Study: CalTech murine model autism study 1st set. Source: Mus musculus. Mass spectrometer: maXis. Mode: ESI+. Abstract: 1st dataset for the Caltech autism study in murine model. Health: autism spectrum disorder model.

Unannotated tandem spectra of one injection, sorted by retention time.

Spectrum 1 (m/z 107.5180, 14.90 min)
- strong (20-100%): 84.0162	87.0028	93.0223	94.0135	95.0127	104.0164
- medium (5-20%): 86.0071	88.9539

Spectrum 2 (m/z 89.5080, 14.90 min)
- strong (20-100%): 87.0051
- medium (5-20%): 78.0004	86.0071
- weak (0-5%): 77.0020	82.9982

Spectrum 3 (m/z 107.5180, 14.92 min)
- strong (20-100%): 86.0083	88.0005	93.0222	97.9486	105.0286
- medium (5-20%): 82.9790	88.9558	95.0179

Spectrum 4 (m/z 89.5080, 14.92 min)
- strong (20-100%): 87.0050
- medium (5-20%): 78.0002	86.0078
- weak (0-5%): 77.0010	82.9973	88.0048

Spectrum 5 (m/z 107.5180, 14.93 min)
- strong (20-100%): 85.0100	86.0071	89.0410	93.0194	95.0137	105.0131
- medium (5-20%): 88.9527	89.9646	97.9233	98.0787	98.1171

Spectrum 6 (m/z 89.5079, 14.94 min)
- strong (20-100%): 87.0047
- medium (5-20%): 77.9992	86.0067
- weak (0-5%): 77.0014	82.9966	88.0065

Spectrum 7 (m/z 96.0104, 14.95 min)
- strong (20-100%): 86.0076	87.0051	96.0108
- medium (5-20%): 78.0010	90.9491
- weak (0-5%): 74.9387	76.9382	77.0034	79.9405	81.9384	85.0101	86.8946	88.9511	93.0198

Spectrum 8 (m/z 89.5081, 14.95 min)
- strong (20-100%): 87.0050
- medium (5-20%): 78.0001
- weak (0-5%): 86.0068	88.0056

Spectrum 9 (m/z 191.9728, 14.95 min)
- strong (20-100%): 90.9493	116.9612	131.9632	132.9552	141.9590	146.9834	148.9877	150.9695	153.9787	164.9861	167.9710	171.9888	173.9858	191.9741
- medium (5-20%): 98.9491	128.9775	162.9921	188.9246

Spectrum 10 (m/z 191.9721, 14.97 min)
- strong (20-100%): 148.9892	164.9838
- medium (5-20%): 90.9471	97.9920	114.9660	115.9541	122.9629	132.9574	134.9773	140.9562	146.9775	150.9658	153.9804	155.9760	163.9764	167.9681	173.9632	173.9863

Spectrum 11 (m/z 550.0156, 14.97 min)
- strong (20-100%): 133.9707	526.9937	527.4888	538.5018	539.0049
- medium (5-20%): 74.9315	115.9611	517.9775	525.9979	526.4961	527.9890	537.5211	539.5112
- weak (0-5%): 95.0096	361.9474	411.9423	476.7155	536.9843

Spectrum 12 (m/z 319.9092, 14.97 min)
- strong (20-100%): 180.8866	249.8881	267.8979	272.8588	277.8795	295.8926	296.9036
- medium (5-20%): 150.9681	159.0877	187.8654	198.8535	198.9019	206.8837	216.8782	244.8918	253.8877	274.8520	278.8908

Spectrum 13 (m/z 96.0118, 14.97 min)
- strong (20-100%): 86.0081	87.0053	96.0106
- medium (5-20%): 90.9495	92.0060
- weak (0-5%): 77.0016	78.0013	88.0074	88.9576

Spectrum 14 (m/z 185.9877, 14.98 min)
- strong (20-100%): 84.9603	90.9480	97.9685	98.9727	113.9646	114.9705	116.9725	117.9788	119.9754	127.9742	131.9767	132.9769	141.9589	143.9601	145.9304	160.9710	161.9681	181.9507

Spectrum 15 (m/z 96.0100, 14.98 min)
- strong (20-100%): 86.0069	87.0052	96.0103
- medium (5-20%): 77.0037	90.9501
- weak (0-5%): 76.9534	78.0006	81.9422	83.0441	84.0155	84.0386	88.0073	89.9923	90.0098	92.0149	94.0692

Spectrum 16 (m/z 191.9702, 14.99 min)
- strong (20-100%): 132.9587	148.9876	150.9706	164.9870
- medium (5-20%): 90.9493	105.9633	141.9624	146.9727	146.9946	165.9866	167.9702	171.9886	172.9771	173.9852	174.9775	177.9846	179.9924	191.9716

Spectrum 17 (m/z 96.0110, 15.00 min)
- strong (20-100%): 86.0079	87.0053	96.0096
- medium (5-20%): 90.9493
- weak (0-5%): 77.0002	78.0001	82.0010	82.9982	84.0165	88.0059	88.9468	94.0647

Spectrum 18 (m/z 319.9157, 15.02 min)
- strong (20-100%): 180.8906	198.9020	235.8738	249.8854	253.8826	267.8975	290.9122	295.8930	296.8973
- medium (5-20%): 162.8761	190.8725	203.8806	219.8754	226.8957	250.8920	254.8670	279.9226	294.9061

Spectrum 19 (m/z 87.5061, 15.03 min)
- strong (20-100%): 78.0003	81.9378	85.9657
- medium (5-20%): 84.9611
